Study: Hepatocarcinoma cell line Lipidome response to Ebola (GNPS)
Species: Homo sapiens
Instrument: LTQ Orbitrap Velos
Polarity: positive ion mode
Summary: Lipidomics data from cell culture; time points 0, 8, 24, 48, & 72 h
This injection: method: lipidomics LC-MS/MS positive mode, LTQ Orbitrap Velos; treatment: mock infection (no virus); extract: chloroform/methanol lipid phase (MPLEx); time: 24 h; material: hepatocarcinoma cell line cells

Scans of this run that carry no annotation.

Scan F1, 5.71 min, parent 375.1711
mz,intensity
375.1725,999
319.1097,978
263.0471,268

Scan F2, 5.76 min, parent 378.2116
mz,intensity
360.3508,999
99.0678,639
361.2438,633
115.0366,484
123.0955,379
359.4000,372
322.2348,355
157.0765,329
101.0975,307
111.0851,305
321.2101,294
97.1062,269
141.1046,268
248.2809,248
95.0436,231
113.1333,214
290.1656,189
318.2356,181
155.1442,161
320.1636,156
343.2179,151
100.1330,129

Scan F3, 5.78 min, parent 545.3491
mz,intensity
527.4962,999
223.1252,377
227.2164,261
501.5634,250
382.4557,249
513.4050,230
341.1832,230
443.4185,216
528.6673,213
319.2479,202
183.2158,182
291.2747,181
485.5515,180
426.4315,177
379.2819,167
471.4894,157
510.3228,157
328.0168,152
301.2278,151
314.3104,130
503.2776,116
193.0804,112

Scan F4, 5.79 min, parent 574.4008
mz,intensity
557.4509,999
556.4578,728
539.4495,472
555.4203,264
453.3193,144
401.1154,142
538.6957,140
521.4440,132
156.9073,119
309.3473,115
237.3016,114
497.4599,110
279.3098,101
516.2665,100
444.3511,99
485.3751,97
537.4962,93
397.2805,93
523.5175,91
385.4070,89
335.4120,88
367.2670,87

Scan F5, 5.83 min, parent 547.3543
mz,intensity
547.3530,999
375.1494,233
455.7096,191
92.9911,182
187.0051,171
215.1112,165
206.8313,160
280.0294,159

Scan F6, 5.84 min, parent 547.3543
mz,intensity
529.4467,999
530.4476,477
547.3624,434
528.8132,423
487.3941,151
489.4457,134
459.2223,131
417.2811,127
538.3171,118
503.4520,108
512.2793,78
485.4960,71
447.3946,69
431.4487,66
488.3705,61
511.4750,58
405.2213,55
359.1462,54
133.0677,54
255.1052,54
363.4003,52
403.3800,52

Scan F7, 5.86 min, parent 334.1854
mz,intensity
317.3113,999
97.0681,586
115.0475,405
101.0444,374
171.2081,365
113.1122,261
169.1726,225
167.1558,224
149.1781,218
204.2373,217
157.0718,196
95.1210,193
109.1345,186
99.1249,181
234.0529,170
271.2013,168
110.9827,158
187.0997,151
155.1853,145
276.1487,144
151.8440,140
274.3041,138

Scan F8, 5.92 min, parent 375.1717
mz,intensity
375.1723,999
319.1094,985
263.0469,265

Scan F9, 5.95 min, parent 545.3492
mz,intensity
527.3528,999
526.3690,478
415.2802,438
242.2601,415
467.2165,376
491.5505,278
499.6815,274
342.2826,236
397.3599,216
515.4874,213
358.2975,204
468.3768,194
501.4576,191
432.1446,179
395.3602,167
485.4408,163
442.9591,153
414.3745,151
267.2061,148
325.7991,148
254.0588,148
253.2568,143

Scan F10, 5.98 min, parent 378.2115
mz,intensity
360.4100,999
99.0326,771
115.0907,487
97.1288,436
248.1672,398
111.0585,370
112.9971,328
157.1267,312
109.1500,311
122.9720,305
141.1116,282
361.3294,277
321.2568,254
322.1676,254
155.1572,180
290.2589,170
85.1175,141
191.1740,138
95.0475,133
171.1957,121
137.1503,110
343.3389,98

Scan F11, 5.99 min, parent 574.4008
mz,intensity
557.4694,999
556.5333,900
539.4419,587
555.4900,396
515.2159,188
538.4545,184
123.0932,169
267.2438,155
521.5425,143
443.3235,140
444.1519,123
485.4842,114
261.2165,112
285.1490,109
503.1829,102
529.6220,99
411.4416,98
137.1784,95
479.2418,94
487.4997,83
181.1367,81
207.1798,79

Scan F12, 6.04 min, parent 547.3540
mz,intensity
529.4485,999
530.4108,370
487.3788,242
538.1949,195
511.4756,161
417.3511,145
528.5276,120
489.3932,98
503.4978,86
459.4185,84
433.3107,83
485.5146,77
538.9491,68
488.3949,67
501.4900,60
447.3533,56
357.8792,53
512.4568,52
403.4399,48
285.2563,47
483.5158,46
343.3697,42

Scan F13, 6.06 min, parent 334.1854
mz,intensity
316.3038,999
317.2032,988
97.0816,378
169.1771,355
274.2925,338
115.1096,330
149.1305,303
109.1248,263
101.0673,223
299.2769,183
157.1078,181
276.2517,164
271.2566,153
111.1081,150
167.0621,146
171.1980,133
288.2822,130
131.1163,120
127.1081,119
246.2575,113
125.0869,107
128.1663,87

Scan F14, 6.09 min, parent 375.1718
mz,intensity
319.1097,999
263.0471,654
375.1727,492
320.1136,66
264.0507,31

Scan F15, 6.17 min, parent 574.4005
mz,intensity
557.2689,999
539.4628,330
497.4858,219
555.5438,164
253.3045,147
481.5221,139
488.4151,137
487.4369,136
441.3789,132
474.4353,118
529.5320,115
463.3961,113
236.0323,104
327.2062,100
521.3155,90
496.5314,89
444.3633,88
209.2083,85
171.1487,84
486.3613,83
513.8010,83
525.3333,81

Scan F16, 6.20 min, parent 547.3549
mz,intensity
529.4768,999
530.4349,477
487.5236,349
528.8573,209
511.9179,173
459.3929,116
488.4050,93
123.0269,92
501.5465,72
431.4313,66
417.3129,63
214.9400,60
347.4237,54
137.1527,54
269.1577,54
307.3569,52
219.1358,52
432.0952,49
537.8793,49
397.1586,48
350.6779,46
356.9722,46

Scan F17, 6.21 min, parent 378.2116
mz,intensity
360.3456,999
321.2072,818
99.0515,731
361.2518,666
248.2023,545
322.2537,545
123.0519,495
113.1209,477
115.1491,457
97.1255,385
111.1443,335
141.1278,320
101.1388,301
289.2807,241
137.1732,225
343.2544,223
331.3448,213
155.2023,195
320.2343,182
157.1419,150
164.1819,145
181.1818,140

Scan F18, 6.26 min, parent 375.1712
mz,intensity
319.1095,999
375.1725,561
263.0469,461

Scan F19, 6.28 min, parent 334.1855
mz,intensity
317.1484,999
316.2207,852
171.1194,373
213.1474,305
157.1320,280
115.0493,235
148.9967,211
167.1016,209
274.3431,193
113.0790,142
306.2414,137
123.0677,130
299.1928,123
298.3642,120
276.2237,118
271.0641,103
127.1272,96
111.0810,82
155.1018,80
281.1784,75
246.2837,74
241.2686,64

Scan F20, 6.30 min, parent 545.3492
mz,intensity
527.4327,999
528.4000,305
415.3889,235
487.1642,168
509.6131,153
485.4768,113
397.2029,108
526.5861,103
469.4328,98
510.5623,93
443.2447,92
515.8423,91
503.4238,89
299.2882,77
484.4233,75
286.3369,74
255.2103,66
339.2366,64
517.6095,64
360.3376,62
513.4393,58
275.3285,57

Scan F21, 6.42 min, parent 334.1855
mz,intensity
316.1987,999
317.1620,861
101.0322,243
115.1216,236
169.1803,205
97.1236,203
109.1147,202
299.2386,175
171.1488,156
167.1370,144
274.3026,128
113.1541,119
157.1432,119
99.0778,119
111.1002,116
257.1882,105
123.1666,87
292.3240,80
165.1263,79
149.1485,78
131.0392,77
163.2018,75

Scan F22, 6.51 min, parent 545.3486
mz,intensity
528.4249,999
527.5351,412
485.3360,308
526.5850,76
510.4561,73
487.4026,68
509.4738,64
457.3065,60
399.3836,36
501.3530,35
415.3858,33
489.3244,27
355.2929,25
471.4127,24
488.3202,24
255.2209,24
343.1779,23
345.1411,23
341.1187,22
445.3371,21
333.3051,21
267.1554,21

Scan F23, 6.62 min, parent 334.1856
mz,intensity
316.2259,999
317.1550,948
169.1647,299
113.0795,269
115.0683,238
97.1113,218
204.1319,214
171.1575,195
257.1647,188
101.1119,179
111.0217,174
123.1218,169
157.0914,167
149.0858,162
299.2816,136
274.1732,133
315.2166,112
136.1306,96
292.1476,91
125.0595,86
271.2444,81
127.0846,80

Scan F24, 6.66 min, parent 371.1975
mz,intensity
215.0806,999
159.0085,471
353.3308,135
165.0133,80
211.1326,71
101.0770,56
83.0203,52
315.0982,45
311.2794,40
268.2309,38
355.1510,31
283.1720,29
255.1834,25
271.1694,23
325.2579,22
307.2735,21
354.3051,20

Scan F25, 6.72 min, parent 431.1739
mz,intensity
335.2052,999
375.1064,927
271.2502,364
431.1676,230
279.1230,202
319.0603,174
413.4156,157
215.1655,143
241.1768,142
353.2311,67
159.0792,64
243.1960,54
223.1632,47
414.3916,40
213.1808,29
311.3083,28
412.4526,26
385.3871,20

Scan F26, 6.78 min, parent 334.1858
mz,intensity
316.2161,999
317.1782,905
97.1082,347
101.0408,297
169.1487,295
274.3156,254
149.1384,254
171.1171,213
115.0596,196
99.1140,186
157.1915,185
113.1257,167
111.0671,159
131.0559,154
167.1685,149
204.1691,139
299.2022,126
298.2414,117
220.1457,111
137.1152,109
127.0724,107
306.3176,94

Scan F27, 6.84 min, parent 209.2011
mz,intensity
191.1544,999
149.0328,939
167.0617,503
151.1813,79
139.1417,39
190.0130,35
163.1018,32
113.1436,26
173.1176,23
121.0977,22

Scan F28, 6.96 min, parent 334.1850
mz,intensity
119.0855,999
120.0888,712
213.2408,476
212.2373,292
214.2442,47
316.1907,32
121.0922,28

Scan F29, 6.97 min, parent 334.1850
mz,intensity
213.2660,999
119.1016,619
120.1425,444
317.2870,338
214.2652,144
113.1122,137
149.1526,119
101.0373,118
274.3117,116
121.1151,89
169.1700,82
171.1416,76
157.1880,75
290.3398,70
167.1421,67
165.0845,61
276.2415,60
306.3509,55
227.1085,53
141.1422,50
187.2305,50
298.2112,46

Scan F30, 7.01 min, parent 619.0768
mz,intensity
601.2160,999
573.1209,882
600.6107,227
155.0477,61
559.4583,60
583.6070,59
489.4079,44
557.5571,34
563.3725,33
561.4133,31
531.5005,29
455.4553,27
602.1755,26
184.1282,23
575.3508,22
582.8221,21
447.3871,21
541.4482,21

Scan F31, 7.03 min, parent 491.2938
mz,intensity
474.4111,999
473.3915,787
475.3698,410
362.0749,373
403.3698,349
432.2737,196
429.4038,169
391.3508,142
457.2935,136
434.3507,126
123.1523,116
456.4321,113
111.0984,101
157.1876,99
113.0804,98
431.4570,97
404.4547,97
433.2986,85
389.2261,85
115.0973,82
392.3784,80
445.5049,76

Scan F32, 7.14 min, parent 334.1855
mz,intensity
316.2832,999
317.2822,928
213.2413,449
119.1564,311
171.1478,282
299.2104,272
169.2202,243
115.1146,235
274.3347,215
101.1290,200
123.1439,197
315.2206,180
306.2336,148
149.0154,143
111.1317,136
298.1995,125
120.1423,125
234.2467,119
271.1880,119
136.1327,112
157.0454,101
137.1498,98

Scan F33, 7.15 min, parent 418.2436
mz,intensity
401.3603,999
363.1522,719
331.3760,248
359.2929,140
402.3094,117
400.4856,112
361.3504,111
123.1166,89
384.3905,77
373.3860,72
377.3623,54
357.3413,49
375.2982,49
261.2519,45
251.2509,42
221.1282,42
305.2548,40
293.1563,38
265.2467,38
363.7885,37
195.2368,34
99.0901,34

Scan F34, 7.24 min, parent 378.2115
mz,intensity
360.2692,999
361.2100,586
359.3484,554
97.0965,491
99.0689,430
157.0741,322
115.0486,301
123.0967,286
248.2561,272
113.1255,189
101.1190,187
111.0967,176
318.2057,169
289.2429,168
141.0952,163
343.2490,149
195.1068,136
171.2209,119
263.2120,111
142.0766,108
290.3277,104
231.1639,98

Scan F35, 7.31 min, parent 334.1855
mz,intensity
119.0856,999
120.0889,754
213.2409,322
212.2377,161
215.2561,49
121.0923,38
214.2411,25

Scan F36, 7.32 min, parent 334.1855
mz,intensity
119.0862,999
213.2661,904
120.0820,833
317.2511,206
316.2713,153
169.0771,94
101.1288,88
306.1479,75
99.0871,70
115.1081,67
97.0962,61
113.1028,55
109.1192,54
157.0984,48
121.1285,46
171.0903,43
91.1142,33
151.1015,32
111.0417,28
149.1724,28
167.1367,25
180.1375,25

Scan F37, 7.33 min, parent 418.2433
mz,intensity
401.3559,999
363.1935,587
331.3747,224
402.2848,183
359.2611,143
361.3418,136
373.3725,127
383.4422,114
305.0772,88
400.2605,69
193.1877,65
275.1825,51
345.1706,50
375.2499,47
181.1401,46
377.3901,46
384.2930,45
99.0669,43
97.1138,42
233.2124,42
293.3361,40
261.2781,39

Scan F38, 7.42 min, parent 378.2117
mz,intensity
360.3034,999
361.1973,624
248.1846,476
115.0876,415
99.0837,391
123.1634,350
157.0872,322
97.0726,321
141.0661,261
113.0641,251
359.3248,234
195.1958,228
109.1479,190
318.1097,180
343.2769,152
289.3583,150
101.0200,144
142.1679,144
95.1125,141
137.1511,130
290.3265,112
315.1719,112

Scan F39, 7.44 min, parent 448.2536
mz,intensity
431.2701,999
430.4262,659
141.1085,598
429.4209,516
290.1897,460
318.1902,393
169.1211,340
289.2067,282
413.3215,252
308.2350,224
392.3472,201
157.1650,179
306.9518,178
85.0488,173
123.1656,169
115.1503,169
109.1270,159
113.0755,145
204.1114,126
111.0279,125
137.0672,117
125.0680,116

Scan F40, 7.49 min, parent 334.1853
mz,intensity
316.2205,999
317.2457,711
119.1261,298
120.1149,282
171.1515,222
113.1353,218
115.0781,207
299.2357,195
149.0474,185
274.2711,181
157.0643,180
215.2110,164
204.2179,135
123.1018,135
257.2063,128
131.0641,125
167.0874,105
153.1565,100
109.1490,86
267.2871,85
121.1491,76
147.0753,76

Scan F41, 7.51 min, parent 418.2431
mz,intensity
401.3437,999
363.2337,458
402.3346,167
331.2284,141
359.2374,136
383.3625,135
361.1823,125
387.3128,108
400.4030,96
123.1108,86
373.2854,75
384.3026,54
305.3546,43
275.1878,43
377.2762,40
319.2030,39
233.2821,39
391.2123,38
231.2233,38
261.2635,36
263.2207,35
265.2473,33

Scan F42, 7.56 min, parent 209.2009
mz,intensity
149.0193,999
191.0865,946
167.0265,430
163.1461,38
181.2177,36
153.1966,35
151.0803,34
173.0996,27

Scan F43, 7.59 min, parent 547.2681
mz,intensity
529.4563,999
530.4092,454
528.4297,200
487.4692,135
417.2759,108
184.1026,94
459.4608,90
511.4998,84
489.3535,67
433.3228,62
415.3365,53
486.6989,48
485.3495,45
501.3852,45
361.1491,44
431.3378,43
517.1968,40
373.2805,38
503.4395,38
375.3218,37
403.3151,35
512.4509,34

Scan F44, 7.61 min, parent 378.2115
mz,intensity
322.0319,999
147.0206,457
321.0290,364
148.0239,233
165.0307,118
175.0155,80
242.0656,78
166.0336,61
117.0101,52
176.0188,47
97.0643,44
99.0435,33
115.0745,31
279.0568,29
241.0625,24
131.0703,24
113.0591,22
350.6833,22

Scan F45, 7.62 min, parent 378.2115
mz,intensity
322.0656,999
321.0718,452
360.3018,322
361.2195,159
99.1211,146
248.1211,137
115.1027,127
157.1608,120
111.1183,89
113.0946,86
141.1369,85
101.1265,77
195.1431,60
123.1649,56
142.1232,48
331.2398,45
231.1141,45
147.1423,42
137.1742,38
343.3164,33
169.1123,32
317.2032,31

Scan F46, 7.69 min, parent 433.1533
mz,intensity
377.0872,999
335.1553,622
279.1449,244
321.0321,226
215.1196,99
245.0359,74
271.2336,73
415.3897,72
223.1459,64
416.3349,25
159.1351,21
377.9141,21

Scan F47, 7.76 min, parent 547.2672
mz,intensity
529.3701,999
528.4140,344
530.4001,326
487.2016,134
459.4231,103
417.2689,95
184.0517,68
511.3690,62
489.3943,59
491.1726,58
501.4466,54
311.2879,48
512.3817,44
488.4177,33
503.5047,33
403.1919,32
291.2303,29
123.1349,28
471.3727,28
473.3535,28
445.2034,26
343.1450,26

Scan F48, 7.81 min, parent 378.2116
mz,intensity
360.2292,999
99.0760,717
361.3026,630
359.3455,610
97.0554,569
157.1131,549
115.1268,534
111.0706,486
101.0209,477
137.1196,420
113.1175,373
123.0474,367
322.1271,359
248.1328,358
195.1274,320
141.0868,285
289.2959,275
343.2359,231
320.3118,198
142.1381,191
290.2628,156
85.1153,154

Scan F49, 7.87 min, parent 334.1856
mz,intensity
316.2639,999
317.1609,949
171.1965,356
157.1899,329
101.0427,254
274.2222,242
97.0443,214
109.0819,192
180.1958,186
169.1306,171
99.0461,133
131.1326,133
204.2217,130
243.2841,129
299.1832,119
123.0641,117
292.2033,96
187.1466,95
215.1938,85
166.9250,79
276.3116,76
125.1369,65

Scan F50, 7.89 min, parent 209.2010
mz,intensity
191.0847,999
149.0318,830
167.0860,452
151.1528,89
153.1894,42
135.1513,36
139.1720,35
113.1025,27
181.2032,27
123.1259,24

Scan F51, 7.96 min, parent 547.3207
mz,intensity
529.4304,999
530.3788,354
528.6370,221
487.2972,183
417.3091,149
459.2512,134
489.4891,91
511.5181,80
503.3044,73
512.4489,67
485.4567,60
447.3682,60
501.4849,54
471.3371,52
403.2885,52
488.7002,47
486.4629,46
433.4033,37
443.3531,36
445.2839,35
401.2788,34
303.1537,32

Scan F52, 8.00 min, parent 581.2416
mz,intensity
525.1818,999
581.2443,990
393.0875,545
337.0247,383
469.1192,255
526.1851,214
239.0476,76
147.1174,67
394.0908,67
470.1223,42
295.1103,36
338.0279,33

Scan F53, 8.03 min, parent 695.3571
mz,intensity
677.6516,999
686.7927,723
565.4286,601
656.7860,509
549.4460,445
619.4232,390
349.2335,361
505.5035,304
393.2982,296
511.3106,281
581.3369,253
293.3158,239
637.5267,235
658.7009,221
269.3040,219
367.2766,219
260.1593,216
638.7230,214
379.2390,210
239.1982,202
607.5858,194
678.2712,194

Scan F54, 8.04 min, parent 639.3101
mz,intensity
583.2488,999
582.2458,470
527.1865,313
526.1838,225
639.3116,150
394.0898,109
393.0865,83
395.0919,71
337.0239,45
525.1817,40
581.2433,38
338.0279,34
471.1242,32
470.1208,29
339.0297,23

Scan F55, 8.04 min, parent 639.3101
mz,intensity
583.2740,999
582.3434,979
581.3868,125
526.2227,49
527.2291,36

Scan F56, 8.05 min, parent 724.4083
mz,intensity
638.3319,999
706.7332,988
707.5750,738
594.5291,310
689.5546,303
705.8229,285
637.1935,255
664.6464,196
666.3882,191
650.4978,180
534.5419,154
647.7591,152
533.5344,149
662.6670,148
690.2644,142
663.5775,129
535.5523,127
531.5009,126
479.3989,121
379.3760,119
296.1433,119
539.7174,116

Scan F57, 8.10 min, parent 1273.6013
mz,intensity
637.3654,999
581.3122,407
525.2352,151
469.2026,20

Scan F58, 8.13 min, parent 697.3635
mz,intensity
637.3934,999
679.5538,427
659.4903,269
567.3425,213
680.5472,118
678.6749,113
609.5325,107
660.5091,103
465.2354,89
638.6378,79
639.5161,76
353.3802,70
481.4697,67
309.2736,64
467.1933,63
351.3775,61
409.3768,57
581.6043,55
453.3257,54
395.3732,53
435.4189,46
597.5700,46

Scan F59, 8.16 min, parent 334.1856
mz,intensity
317.2561,999
316.3143,948
171.2022,553
113.1530,492
115.0103,454
169.1328,429
101.1160,426
97.0216,331
299.1537,298
288.2067,238
157.0827,219
167.0865,168
274.2991,168
111.0017,167
149.1641,164
109.1446,161
141.1827,132
257.2252,130
267.1454,124
271.0631,117
151.1688,106
99.0714,104

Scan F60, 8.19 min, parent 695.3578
mz,intensity
677.4898,999
451.2914,431
565.4735,363
676.7430,339
377.2589,310
523.5068,260
509.3427,258
635.3572,240
621.4104,233
637.5706,224
467.0954,216
461.1822,214
381.9395,214
396.2383,187
592.5323,184
507.4528,181
398.3772,174
535.4133,171
537.4984,167
580.5099,163
483.7077,156
662.4539,153
